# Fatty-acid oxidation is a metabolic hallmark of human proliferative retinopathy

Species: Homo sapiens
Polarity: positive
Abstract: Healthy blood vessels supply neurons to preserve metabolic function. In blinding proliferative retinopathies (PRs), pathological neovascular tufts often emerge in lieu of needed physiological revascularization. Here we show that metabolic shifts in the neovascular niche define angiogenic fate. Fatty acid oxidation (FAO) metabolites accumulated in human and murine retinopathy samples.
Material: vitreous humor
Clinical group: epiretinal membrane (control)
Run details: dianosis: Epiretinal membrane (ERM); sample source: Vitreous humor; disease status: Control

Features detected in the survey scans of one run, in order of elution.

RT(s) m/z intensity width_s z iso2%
112 87.044 9.4e5 4 - -
112 140.011 5.6e5 3 - -
112 332.170 5.2e5 4 - -
112 225.148 4.7e5 6 - -
112 213.148 4.0e5 5 - -
112 271.154 3.5e5 6 - -
112 311.185 3.3e5 8 - -
112 285.170 3.0e5 7 - -
112 360.202 2.6e5 7 - -
112 448.254 2.3e5 8 - -
112 344.243 2.2e5 4 - -
112 348.202 2.1e5 7 - -
112 141.055 2.1e5 6 - -
112 291.195 2.1e5 8 - -
112 191.107 1.9e5 7 - -
112 249.149 1.8e5 7 - -
112 525.197 1.7e5 3 - -
112 196.073 1.6e5 2 - -
112 230.175 1.4e5 3 - -
112 82.989 1.4e5 3 - -
112 420.223 1.4e5 6 - -
112 404.264 1.3e5 4 - -
112 261.185 1.2e5 8 - -
112 462.233 9.5e4 3 - -
112 184.105 9.4e4 5 - -
112 201.164 9.2e4 5 - -
112 381.227 8.5e4 4 - -
113 99.044 1.1e6 8 - -
113 195.138 1.1e6 5 1 -
113 276.144 5.3e5 4 - -
113 392.228 4.5e5 5 - -
113 261.242 3.9e5 3 - -
113 241.107 3.7e5 3 - -
113 297.170 2.9e5 6 - -
113 215.128 2.8e5 12 - -
113 390.212 2.6e5 8 - -
113 434.238 2.4e5 6 - -
113 189.148 2.0e5 3 - -
113 404.228 2.0e5 6 - -
113 330.191 2.0e5 6 - -
113 357.191 1.8e5 6 - -
113 348.165 1.7e5 4 - -
113 306.155 1.7e5 4 - -
113 362.181 1.7e5 5 - -
113 276.181 1.7e5 5 - -
113 350.181 1.7e5 6 - -
113 312.230 1.6e5 2 - -
113 315.144 1.6e5 5 - -
113 259.154 1.5e5 2 - -
113 364.196 1.5e5 7 - -
113 420.259 1.2e5 7 - -
113 329.196 1.2e5 8 - -
113 290.196 1.2e5 3 - -
113 71.086 1.1e5 4 - -
113 390.249 1.0e5 3 - -
113 98.068 9.5e4 5 - -
113 383.207 9.5e4 5 - -
113 320.170 3.8e5 5 - -
113 229.143 3.6e5 6 - -
113 374.217 3.3e5 7 - -
113 325.201 2.6e5 10 - -
113 244.154 2.5e5 4 - -
113 316.175 2.4e5 9 - -
113 262.165 2.3e5 5 - -
113 319.284 2.2e5 3 - -
113 359.206 1.9e5 11 - -
113 327.180 1.7e5 9 - -
113 406.207 1.4e5 13 - -
113 262.129 1.3e5 2 - -
113 394.207 1.3e5 3 - -
113 329.159 1.2e5 5 - -
113 193.086 1.1e5 4 - -
113 112.084 1.1e5 6 - -
113 341.160 9.9e4 5 - -
113 369.191 9.5e4 4 - -
113 317.159 8.3e4 3 - -
114 120.089 1.2e6 2 1 -
114 274.165 9.9e5 4 1 -
114 272.149 4.4e5 4 - -
114 107.070 4.4e5 10 - -
114 133.065 4.3e5 9 - -
114 257.138 4.0e5 7 - -
114 274.128 2.6e5 3 - -
114 246.170 2.0e5 4 - -
114 306.300 1.2e5 3 - -
114 303.289 1.2e5 5 - -
114 170.027 1.0e5 8 - -
114 355.175 9.3e4 4 - -
114 218.139 8.8e4 2 - -
114 91.054 1.1e6 5 - -
114 289.274 6.8e5 5 - -
114 429.227 2.2e5 2 - -
114 520.509 2.0e5 3 - -
114 355.224 1.7e5 2 - -
114 464.249 1.4e5 7 - -
114 355.284 1.3e5 4 - -
114 105.033 1.1e5 4 - -
114 180.110 1.1e5 6 - -
115 354.285 8.7e5 4 1 -
115 129.055 7.2e5 5 - -
